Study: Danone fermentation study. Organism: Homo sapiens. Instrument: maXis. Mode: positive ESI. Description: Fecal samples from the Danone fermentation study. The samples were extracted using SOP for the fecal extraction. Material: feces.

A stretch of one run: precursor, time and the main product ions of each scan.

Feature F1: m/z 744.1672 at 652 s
150.1273/58
226.9501/72
469.9276/44
724.8151/59
725.5003/937
725.8342/1000
726.1696/554
726.5089/184
726.8438/90
744.1680/435

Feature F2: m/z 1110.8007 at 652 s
158.9656/153
226.9522/1000
362.9264/219
430.9124/468
838.8280/164
974.8248/154
1076.7494/176
1077.2660/465
1077.7667/230
1078.2612/234

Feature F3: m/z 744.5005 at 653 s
226.9531/77
270.9784/44
430.9220/33
725.5015/856
725.8354/1000
726.1718/546
726.2567/35
726.5051/255
726.8305/48
744.5014/525

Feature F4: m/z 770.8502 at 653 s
158.9623/355
226.9515/1000
362.9263/270
430.9156/402
498.9068/233
725.5154/230
725.8365/234
726.1725/230
744.8408/167
769.1919/174

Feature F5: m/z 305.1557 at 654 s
91.0558/41
93.0619/23
136.1160/14
212.2397/53
219.1719/21
247.1341/21
303.1368/35
305.1580/1000

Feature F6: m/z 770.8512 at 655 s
158.9633/135
226.9516/1000
362.9311/140
430.9150/267
498.9004/289
566.8891/156
725.5051/199
725.8323/224
726.1652/154
744.5001/109

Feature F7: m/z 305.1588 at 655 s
80.0477/22
91.0500/59
136.1099/34
171.9660/24
212.2389/29
243.1272/24
285.2883/25
303.1414/54
303.2506/23
305.1587/1000

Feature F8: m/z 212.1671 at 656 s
123.0411/36
130.0846/1000
170.1907/39
199.1336/30
212.1635/651

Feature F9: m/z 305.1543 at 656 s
87.9759/17
91.0538/53
212.2042/14
212.2376/23
227.1302/29
234.0749/18
240.9875/19
254.1107/18
303.1434/41
305.1548/1000

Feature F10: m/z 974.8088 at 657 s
226.9492/1000
362.9254/651
430.9138/356
498.8961/205
566.8781/134
634.8693/169
635.8788/88
702.8596/205
770.8475/165
838.8329/124

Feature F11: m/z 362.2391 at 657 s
90.9759/516
158.9623/598
226.9495/1000
227.9550/56
362.2398/537

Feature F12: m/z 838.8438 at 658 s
90.9757/167
158.9628/282
226.9493/1000
294.9360/89
362.9250/366
430.9104/125
498.9017/157
566.8828/345
634.8736/163
702.8552/160

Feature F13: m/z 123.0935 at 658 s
94.0614/52
107.0600/38
121.0849/47
123.0913/1000

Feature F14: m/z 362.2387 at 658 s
90.9762/696
158.9625/563
159.9668/44
226.9499/968
268.2989/39
334.9232/34
362.2389/1000

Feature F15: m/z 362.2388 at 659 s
90.9759/362
158.9629/215
226.9505/530
227.9597/22
360.3557/30
362.2391/1000

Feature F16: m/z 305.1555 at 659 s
91.0520/19
171.0211/23
212.2150/27
236.9825/15
303.1794/17
305.1550/1000

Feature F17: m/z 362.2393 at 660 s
90.9756/165
145.0202/13
158.9636/202
159.9678/12
204.9722/11
226.9125/19
226.9494/308
268.3031/12
360.3470/10
362.2405/1000

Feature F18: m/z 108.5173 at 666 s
77.9920/91
86.0061/106
87.0042/1000
91.0091/51
95.0115/281
96.0080/973
97.9503/124
99.9490/124
105.0170/127
105.0881/51

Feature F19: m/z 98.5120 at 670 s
77.9985/52
87.0048/902
90.9478/63
95.0126/34
96.0093/1000
97.0095/368

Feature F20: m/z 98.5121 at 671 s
78.0007/126
86.0071/38
87.0038/1000
88.0058/93
90.8865/47
90.9472/219
95.0175/49
96.0100/979
97.0100/259

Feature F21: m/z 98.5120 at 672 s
77.0001/43
77.9972/108
86.0061/37
87.0046/1000
87.0472/44
87.9919/44
90.9449/53
93.0026/36
95.0128/133
96.0093/835

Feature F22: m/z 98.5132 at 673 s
87.0033/470
88.0224/32
96.0095/1000
97.0097/87

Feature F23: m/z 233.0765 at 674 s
113.9591/100
163.0710/95
197.0149/71
209.9323/106
210.9376/109
211.9393/645
214.9363/106
229.9475/75
230.9125/67
233.0774/1000

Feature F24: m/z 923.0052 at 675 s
175.9872/112
246.9197/103
247.9310/262
321.9242/148
416.9424/109
453.9417/106
565.9576/235
677.9742/417
789.9910/602
923.0145/1000

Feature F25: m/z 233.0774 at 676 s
105.0309/75
148.9129/92
163.0016/75
188.9260/190
193.9089/92
209.9483/190
210.9352/84
211.9399/674
228.9685/133
233.0735/1000

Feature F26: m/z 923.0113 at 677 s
246.9210/121
247.9294/138
321.9259/112
431.9439/102
433.9440/104
453.9481/106
565.9638/127
677.9773/359
789.9874/500
923.0135/1000

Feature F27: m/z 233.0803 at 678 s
105.0330/250
131.9739/310
135.8746/250
148.9742/241
199.0968/259
208.9484/466
209.0605/414
210.9313/293
211.9418/1000
212.0565/422

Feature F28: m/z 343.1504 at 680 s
105.0330/138
163.0744/1000
164.0766/130
188.9330/50
273.8184/52
282.8823/60
293.8783/44
294.9511/48
303.9220/56
338.9650/46

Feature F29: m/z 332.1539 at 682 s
105.0316/104
149.0594/1000
150.0612/140
268.8900/62
310.8350/38
318.3419/34

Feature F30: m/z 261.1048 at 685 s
118.9225/51
167.8738/103
207.1423/51
211.1047/83
214.9281/58
219.0620/49
238.1347/49
243.0337/58
248.9672/77
261.1082/1000

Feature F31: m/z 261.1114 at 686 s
136.9306/135
161.9699/56
177.0102/69
187.9715/61
198.9764/91
204.0183/59
219.8668/74
219.8968/64
255.0918/61
261.1091/1000

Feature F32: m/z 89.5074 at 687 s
78.0002/101
87.0040/1000
88.0048/48

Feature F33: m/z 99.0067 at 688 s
87.0035/1000
90.9451/262
95.1077/156
95.9891/131
96.0091/772
97.0085/110
97.0259/84

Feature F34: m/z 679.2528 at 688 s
169.0451/72
261.1016/80
337.1038/479
338.1146/223
365.1366/1000
366.1436/185
554.9661/88
575.8422/91
616.9494/77
633.6486/77

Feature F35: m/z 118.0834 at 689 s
76.9326/94
85.9463/66
94.0121/64
94.9434/114
96.0087/92
100.9411/50
118.0857/1000

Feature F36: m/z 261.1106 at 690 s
134.9726/86
139.0497/60
192.8723/60
204.9643/74
211.9402/94
214.9308/74
225.0143/49
232.8650/54
241.0154/51
261.1090/1000

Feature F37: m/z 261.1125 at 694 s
100.9358/700
111.0724/967
170.9938/834
184.9885/1000
224.8931/834
229.2170/667
231.0487/633
237.9398/734
238.8841/633
256.9600/734

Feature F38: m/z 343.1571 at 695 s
105.0338/105
106.0384/50
132.0855/50
163.0745/1000
164.0800/137
193.0077/63
283.0243/71
294.8560/54
317.0986/61
336.8838/53

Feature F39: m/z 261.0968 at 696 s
101.0572/750
220.8921/678
226.8647/714
233.0583/785
234.9429/678
236.8867/964
242.8892/678
249.9046/1000
250.1022/643
255.9209/929

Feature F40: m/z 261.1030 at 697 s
143.0850/767
157.9837/651
196.9117/465
199.0951/488
206.0405/651
209.1479/488
212.7573/698
213.9381/976
232.8825/651
238.9704/1000

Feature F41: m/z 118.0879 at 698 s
76.9313/153
108.9578/71
112.9819/52
118.0846/1000

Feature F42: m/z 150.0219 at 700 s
90.9011/81
95.0491/100
105.0323/1000
123.0147/100
134.0973/100
135.1036/978
136.1045/85
140.9496/140
142.9533/92
144.0946/140

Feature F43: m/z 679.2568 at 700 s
105.0349/124
337.1072/614
338.1037/178
339.1082/107
365.0252/94
365.1337/1000
366.1359/284
376.8447/79
383.7497/76
463.6780/112

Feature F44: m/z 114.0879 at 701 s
90.9476/1000
100.9436/227
108.9487/216
114.0905/311

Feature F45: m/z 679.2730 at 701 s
125.0294/52
337.1055/676
365.1331/1000
366.1364/102
406.8376/102
513.7014/79
550.7636/59
568.7293/66
568.8151/57
620.6146/57

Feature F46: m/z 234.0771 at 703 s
118.9165/259
164.9390/506
168.9218/292
173.0073/304
175.9350/393
194.9364/314
201.9405/259
211.9416/1000
215.0258/281
216.9521/259

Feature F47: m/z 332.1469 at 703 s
105.0334/113
149.0582/1000
150.0637/171

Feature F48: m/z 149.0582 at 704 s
95.0491/22
105.0323/153
106.0333/44
131.9812/18
134.0985/14
135.0967/38
149.0595/1000

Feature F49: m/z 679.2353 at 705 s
105.0355/90
213.1150/84
337.1059/769
338.1061/328
365.1292/1000
366.1376/324
367.1401/90
438.2476/130
473.5115/127
606.2008/90

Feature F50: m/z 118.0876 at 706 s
94.9427/151
97.0281/73
118.0856/1000

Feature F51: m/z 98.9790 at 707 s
82.0647/122
87.0025/217
90.9463/59
96.0090/1000
96.1091/86

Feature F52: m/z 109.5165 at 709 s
86.0066/178
87.0047/1000
96.0089/804
99.0136/76
105.0127/66
106.0151/84
107.0104/86

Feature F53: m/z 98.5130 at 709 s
87.0040/504
87.9989/57
90.9486/47
95.0145/59
96.0094/1000
97.0109/95

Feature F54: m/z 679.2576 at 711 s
337.1044/282
338.1037/117
365.0876/69
365.1359/1000
366.1356/207
367.1224/72
376.8290/69
505.2754/93
505.9267/93
646.0352/80

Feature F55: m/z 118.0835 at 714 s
87.0286/47
90.9476/49
92.9437/49
94.9456/65
118.0854/1000

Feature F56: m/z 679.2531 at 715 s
105.0337/62
181.0829/58
336.9584/82
337.1034/538
338.0820/58
365.1393/1000
366.1431/312
444.2035/68
555.8258/62
567.2770/58

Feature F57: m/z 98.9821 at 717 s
87.0043/59
91.9407/49
96.0103/322
97.0115/101
98.9846/1000

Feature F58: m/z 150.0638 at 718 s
77.0418/135
90.9710/127
105.0320/729
106.0381/114
122.0174/118
131.9793/109
134.0937/100
135.1071/389
135.1427/118
150.0616/1000

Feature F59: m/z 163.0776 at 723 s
105.0321/405
116.9697/73
139.9808/137
142.0216/85
151.0387/93
163.0769/1000

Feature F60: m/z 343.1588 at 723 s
105.0329/253
106.0351/53
163.0436/69
163.0747/1000
164.0810/60
216.9753/49
222.9029/53
239.0049/47
296.8679/53
341.2606/105

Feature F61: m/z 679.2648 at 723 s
294.0088/65
336.9908/74
337.1028/484
338.1299/77
365.1380/1000
366.1394/315
474.2757/70
583.4893/61
623.8651/59
642.0525/74

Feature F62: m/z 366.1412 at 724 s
143.9688/95
246.8934/117
271.8964/147
304.7992/108
317.8548/91
322.6652/108
324.8485/134
339.2187/91
340.2159/121
366.1405/1000

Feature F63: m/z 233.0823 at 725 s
106.0395/400
164.9192/473
186.9285/473
197.0081/436
200.0576/473
209.0621/418
209.9399/400
211.9412/1000
214.9588/509
215.0234/400

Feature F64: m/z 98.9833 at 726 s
87.0069/181
95.5717/53
96.0108/181
98.9838/1000

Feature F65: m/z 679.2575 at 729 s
216.9163/51
328.8575/43
337.1063/488
338.1082/146
354.8583/99
365.1359/1000
366.1360/251
426.8639/55
498.9908/42
517.9478/55

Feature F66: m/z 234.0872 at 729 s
150.9269/630
170.9116/696
175.0182/869
182.9444/696
188.9345/934
192.0179/717
193.1392/956
211.9428/1000
218.0701/761
230.7419/608

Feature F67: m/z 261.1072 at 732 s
162.9986/77
188.9722/70
189.0402/87
203.1763/104
207.1099/97
234.9506/91
235.9299/87
238.9721/77
250.0595/114
261.1074/1000

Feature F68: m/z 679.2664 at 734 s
337.0547/54
337.1031/502
338.1127/129
365.1349/1000
366.1406/246
386.4161/54
475.9464/47
504.2990/55
616.2100/65
628.0228/49

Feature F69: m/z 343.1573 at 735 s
105.0328/428
163.0519/49
163.0748/1000
164.0784/263
183.0235/59
207.0607/55
212.9820/49
249.9578/71
285.0673/55
341.2649/65

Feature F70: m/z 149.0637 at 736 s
77.0402/47
88.0722/51
94.9659/47
95.0485/105
105.0331/1000
121.9628/43
122.0204/49
126.9708/45
127.0082/66
130.0083/54

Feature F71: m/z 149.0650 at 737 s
80.9923/99
95.0484/166
97.0052/63
99.0047/73
105.0334/1000
106.0373/96
130.0114/73
131.9295/113
132.0054/83
135.1025/434

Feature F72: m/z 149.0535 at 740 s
85.0546/138
89.0586/98
95.0420/101
105.0334/1000
108.9818/80
122.0163/55
135.1056/284
138.9639/61

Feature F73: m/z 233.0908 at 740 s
106.0332/203
116.9977/187
149.0630/195
190.9871/284
197.0098/244
209.0651/423
211.9492/179
214.9799/228
215.0206/1000
229.9901/211

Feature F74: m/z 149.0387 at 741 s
78.9958/92
99.0047/85
104.9931/103
105.0320/1000
120.0814/89
122.0189/137
132.0032/111
135.1090/63

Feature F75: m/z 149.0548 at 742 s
105.0315/169
108.9842/16
117.9485/11
134.0959/10
135.0511/21
135.1024/17
149.0586/1000

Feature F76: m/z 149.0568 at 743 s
105.0316/129
108.9531/13
118.1288/16
131.9714/11
131.9978/11
134.0904/15
135.1063/20
136.9935/13
146.0535/16
149.0594/1000

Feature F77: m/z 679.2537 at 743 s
95.0491/65
305.8915/84
321.8728/59
337.1045/796
338.0301/63
338.1062/99
365.1357/1000
366.1404/336
575.6954/53
582.8279/69

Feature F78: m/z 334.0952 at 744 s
105.0342/78
149.0586/1000
149.0840/37
150.0615/157
266.9078/31

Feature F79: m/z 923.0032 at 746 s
245.9329/116
247.9322/228
321.9258/110
433.9416/82
453.9527/82
565.9617/250
677.9797/383
789.9853/541
790.9897/108
923.0134/1000

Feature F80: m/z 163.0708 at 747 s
105.0322/493
116.9769/87
117.9763/55
139.9802/69
144.9908/50
152.0548/74
163.0746/1000

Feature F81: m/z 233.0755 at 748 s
105.0327/48
133.9689/43
158.9644/61
163.0027/45
169.9445/45
175.0679/82
187.9575/43
193.9253/59
209.0660/61
233.0776/1000

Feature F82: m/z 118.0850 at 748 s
113.9596/63
118.0858/1000

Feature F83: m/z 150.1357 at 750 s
89.0585/183
105.0076/183
105.0342/778
110.0121/229
114.9682/118
122.0177/131
128.0181/170
135.1044/1000
146.0275/131

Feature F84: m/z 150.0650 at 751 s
95.0455/102
105.0327/1000
106.0349/84
125.0299/129
128.0194/133
135.0866/89
135.1040/240
138.8249/111

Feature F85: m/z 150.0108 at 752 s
77.0407/139
90.9764/114
104.8774/126
105.0322/1000
106.0208/118
106.0358/286
120.0063/92
122.0194/118
135.1033/311
136.1097/109

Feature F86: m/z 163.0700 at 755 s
91.0646/159
95.0493/130
99.0455/105
102.9680/94
105.0338/1000
116.9709/65
117.9641/134
119.9758/87
122.0634/141
134.0617/72

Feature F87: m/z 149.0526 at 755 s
85.0229/92
88.9823/116
105.0344/1000
106.0394/67
124.9798/70
132.0006/67
134.0948/113
134.1093/81
135.1019/56

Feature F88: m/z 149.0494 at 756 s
105.0335/1000
113.9636/96
132.0066/124
136.0212/134
147.0314/96

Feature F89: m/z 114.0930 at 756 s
74.9384/173
90.9476/1000
100.9429/440
108.9593/626
110.9501/133
114.0917/520

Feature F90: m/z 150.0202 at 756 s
77.0413/141
104.0117/119
105.0322/1000
126.9725/124
128.0175/205
132.0101/168
135.1028/265
146.0281/162
147.0401/168
148.1296/151

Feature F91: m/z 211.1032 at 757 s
84.9657/82
105.0346/708
111.0417/56
142.9689/72
149.0592/1000
170.9135/79
179.0023/54
193.9302/62
197.9253/69
205.9045/56

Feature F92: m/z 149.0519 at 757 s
105.0331/1000
106.0337/72
121.9711/78
124.0323/110
130.0080/78
131.0098/108
131.0864/75
132.0047/143
134.0887/125
135.1042/305

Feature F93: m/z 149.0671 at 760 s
95.0485/116
105.0340/1000
122.0185/56
123.0211/101
131.9288/50
131.9838/104
134.0938/56
135.1010/77
144.9450/62

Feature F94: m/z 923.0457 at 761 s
229.9197/121
245.9340/138
247.9303/223
250.9072/160
319.9341/126
321.9295/414
565.9636/249
677.9780/738
678.9742/180
789.9911/1000

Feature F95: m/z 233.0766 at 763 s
113.9528/27
149.0556/26
161.0064/37
163.0801/37
180.9827/24
209.0606/22
215.0236/102
215.9391/24
218.0762/24
233.0774/1000

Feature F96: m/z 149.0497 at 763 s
96.0521/76
105.0341/1000
122.0157/79
131.0088/100
131.9972/85
135.1068/94

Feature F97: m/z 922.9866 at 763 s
238.9551/110
247.9301/477
321.9274/347
341.9340/102
565.9666/319
677.9752/593
678.9850/163
769.9890/103
789.9842/1000
790.9976/195

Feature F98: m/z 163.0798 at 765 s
84.9583/170
105.0340/1000
116.9699/133
117.9465/163
117.9744/133
118.9625/170
119.1538/178
139.9868/237

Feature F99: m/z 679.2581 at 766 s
159.0342/82
337.1066/891
338.1047/172
339.1115/82
340.1285/77
365.1343/1000
366.1391/259
367.1501/122
397.4542/97
505.3038/102

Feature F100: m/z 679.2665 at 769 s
225.0076/38
330.0094/39
337.0249/38
337.1034/490
338.1078/167
365.1351/1000
366.1429/124
484.8432/49
552.6752/42
569.9867/44

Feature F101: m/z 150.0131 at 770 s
77.0369/75
95.0500/61
105.0326/1000
106.0477/94
126.9971/181
128.0072/78
134.0954/122
135.1055/167
143.9813/108
150.0133/214

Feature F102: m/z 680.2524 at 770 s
337.1077/745
338.1015/136
365.1351/1000
366.1399/499
367.1405/164
468.0576/64
523.1268/76
538.9224/90
623.4702/68
634.2193/68

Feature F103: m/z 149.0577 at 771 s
105.0336/352
106.0370/19
122.0159/15
131.0476/19
132.0055/17
135.0932/22
149.0600/1000

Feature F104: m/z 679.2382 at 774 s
337.0574/73
337.1046/492
338.1064/122
365.0229/52
365.1349/1000
366.1378/316
379.2574/52
526.8954/51
553.5446/51
558.3293/49

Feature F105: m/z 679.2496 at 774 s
331.3150/59
337.0644/81
337.1043/632
338.1110/194
360.9424/72
365.0794/62
365.1336/1000
366.1380/302
367.1452/56
428.7242/53

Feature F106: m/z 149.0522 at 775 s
90.9380/73
105.0336/1000
106.0359/111
129.0014/65
135.1070/88

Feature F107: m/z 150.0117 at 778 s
87.0425/139
105.0333/955
122.0192/150
128.0154/122
131.9277/117
131.9790/233
132.0004/478
133.8911/122
135.1077/156
150.0130/1000

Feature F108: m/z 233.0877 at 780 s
105.0329/573
123.9722/305
163.1478/403
179.0004/281
184.9415/354
186.9275/268
201.0033/329
201.9762/329
215.0198/1000
231.1458/293

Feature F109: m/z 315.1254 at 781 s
105.0323/122
149.0593/1000
150.0610/155

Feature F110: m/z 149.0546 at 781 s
105.0336/1000
107.0880/75
111.0244/78
125.0373/160
126.9724/65
134.0980/65
135.1045/253
